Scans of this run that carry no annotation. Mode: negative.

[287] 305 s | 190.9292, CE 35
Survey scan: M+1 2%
strong (>30%): 146.919

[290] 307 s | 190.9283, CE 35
strong (>30%): 146.827

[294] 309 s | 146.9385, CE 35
strong (>30%): 102.825

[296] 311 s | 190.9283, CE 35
strong (>30%): 146.951

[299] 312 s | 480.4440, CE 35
strong (>30%): 391.217 408.073 434.741 435.822 462.804 470.680
medium (5-30%): 181.024 373.910 390.214 392.926 393.866 418.010 436.924 458.479

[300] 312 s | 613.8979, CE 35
strong (>30%): 502.659 524.239 560.740 567.910 569.700 582.374 590.790
medium (5-30%): 368.073 483.847 539.004 592.119

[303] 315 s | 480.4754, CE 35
strong (>30%): 391.804 407.054 433.813 435.671 462.776 471.426
medium (5-30%): 354.166 373.885 407.973 417.007 436.789 452.179 461.487 462.114

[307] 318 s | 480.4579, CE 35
strong (>30%): 335.096 391.951 434.003 457.257 457.889 461.809 462.983 465.488
medium (5-30%): 352.115 367.887 390.702 436.896 453.433 471.338

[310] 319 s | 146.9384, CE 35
strong (>30%): 102.898

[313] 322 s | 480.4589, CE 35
strong (>30%): 334.749 335.767 396.106 412.765 435.804 436.917 451.784 461.733 462.668
medium (5-30%): 327.916 374.771 391.713 417.934 464.540

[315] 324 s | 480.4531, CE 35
strong (>30%): 407.052 435.850 436.997 462.045
medium (5-30%): 290.094 335.391 336.989 349.998 373.755 391.846 433.959 434.690 451.720 477.805

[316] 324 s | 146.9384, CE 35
strong (>30%): 102.955

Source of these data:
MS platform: LTQ-FT (Thermo Fisher Scientific)
Run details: blank or medium control
Data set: LC-MS analysis of parsley
